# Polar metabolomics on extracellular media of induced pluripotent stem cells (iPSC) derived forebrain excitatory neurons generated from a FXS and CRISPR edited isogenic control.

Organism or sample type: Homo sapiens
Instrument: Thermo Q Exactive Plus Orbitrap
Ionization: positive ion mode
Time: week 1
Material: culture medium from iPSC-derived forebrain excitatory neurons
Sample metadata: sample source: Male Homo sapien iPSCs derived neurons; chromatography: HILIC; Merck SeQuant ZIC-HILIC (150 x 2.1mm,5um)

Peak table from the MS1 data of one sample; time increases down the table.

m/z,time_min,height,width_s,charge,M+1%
115.050,12.41,3.4e4,167,-,-
121.076,12.41,2.8e4,6,-,-
143.011,12.41,2.2e4,39,-,-
212.105,12.44,4.4e4,12,-,-
74.103,12.44,3.2e4,12,-,-
324.217,12.44,3.0e4,28,-,-
211.200,12.44,2.6e4,49,-,-
129.139,12.46,4.5e4,120,-,-
159.100,12.46,3.4e4,29,-,-
166.098,12.46,2.9e4,168,-,-
132.056,12.46,1.6e4,6,-,-
198.112,12.48,1.7e5,23,-,-
251.174,12.48,5.6e4,9,-,-
297.041,12.48,3.8e4,9,-,-
187.108,12.48,2.2e4,9,-,-
234.133,12.51,2.2e5,20,1,12
252.157,12.51,4.8e4,26,-,-
291.024,12.51,3.9e4,36,-,-
373.321,12.51,2.7e4,28,-,-
169.072,12.51,2.2e4,19,-,-
273.142,12.53,1.1e5,17,-,-
249.067,12.53,9.5e4,38,-,-
216.123,12.53,4.6e4,32,-,-
137.082,12.53,2.5e4,13,-,-
445.165,12.53,2.2e4,12,-,-
226.086,12.56,1.8e5,30,-,-
215.139,12.56,1.6e5,23,-,-
225.052,12.56,1.1e5,38,-,-
197.129,12.56,3.6e4,39,-,-
289.041,12.56,3.6e4,33,-,-
265.044,12.56,3.4e4,36,-,-
118.069,12.56,2.6e4,13,-,-
170.093,12.56,2.2e4,7,-,-
140.068,12.58,8.3e4,48,-,-
179.118,12.58,3.5e4,30,-,-
216.066,12.58,3.3e4,41,-,-
134.081,12.58,3.2e4,49,-,-
232.040,12.58,3.2e4,54,-,-
173.129,12.58,3.1e4,10,-,-
207.092,12.58,2.8e4,16,-,-
154.053,12.58,2.5e4,6,-,-
180.138,12.58,2.5e4,65,-,-
171.117,12.58,2.2e4,13,-,-
359.164,12.60,1.6e5,17,-,-
263.146,12.60,1.3e5,32,-,-
212.105,12.60,7.9e4,14,-,-
147.119,12.60,7.7e4,10,-,-
127.123,12.60,6.4e4,13,-,-
236.073,12.60,5.7e4,23,-,-
130.091,12.60,5.7e4,10,-,-
244.097,12.60,5.5e4,27,-,-
477.271,12.60,5.4e4,13,-,-
499.253,12.60,4.8e4,13,-,-
402.164,12.60,4.7e4,20,-,-
220.040,12.60,4.3e4,10,-,-
435.146,12.60,3.3e4,16,-,-
169.095,12.63,3.5e5,17,-,-
136.106,12.63,2.1e5,17,-,-
337.169,12.63,1.6e5,20,1,25
89.098,12.63,1.1e5,19,-,-
267.113,12.63,9.6e4,26,-,-
423.182,12.63,8.2e4,16,-,-
251.135,12.63,7.9e4,29,-,-
265.139,12.63,7.5e4,29,-,-
213.094,12.63,5.8e4,33,-,-
413.164,12.63,5.0e4,17,-,-
149.060,12.63,4.3e4,121,-,-
527.251,12.63,4.0e4,13,-,-
464.243,12.63,3.3e4,12,-,-
153.133,12.65,3.0e5,17,-,-
331.165,12.65,1.5e5,17,-,-
124.041,12.65,1.2e5,22,-,-
214.099,12.65,9.3e4,27,-,-
212.084,12.65,7.7e4,29,-,-
118.082,12.65,7.6e4,55,-,-
582.273,12.65,7.2e4,19,-,-
82.066,12.65,6.1e4,27,-,-
505.257,12.65,5.5e4,16,-,-
377.162,12.65,5.2e4,22,-,-
228.119,12.65,3.7e4,27,-,-
483.275,12.65,3.6e4,9,-,-
208.170,12.65,3.4e4,200,-,-
429.142,12.65,3.3e4,10,-,-
156.981,12.65,3.1e4,64,-,-
244.059,12.65,2.9e4,23,-,-
199.176,12.65,2.5e4,46,-,-
126.128,12.65,2.4e4,17,-,-
175.144,12.65,2.4e4,19,-,-
138.103,12.65,2.1e4,13,-,-
250.051,12.68,4.1e5,27,1,10
137.071,12.68,2.2e5,30,-,-
315.187,12.68,1.8e5,17,1,23
210.109,12.68,1.6e5,27,-,-
101.108,12.68,1.1e5,29,-,-
600.283,12.68,5.6e4,29,-,-
521.234,12.68,4.8e4,16,-,-
121.076,12.68,3.0e4,9,-,-
105.954,12.68,2.9e4,13,-,-
117.139,12.68,2.6e4,14,-,-
85.078,12.68,2.4e4,9,-,-
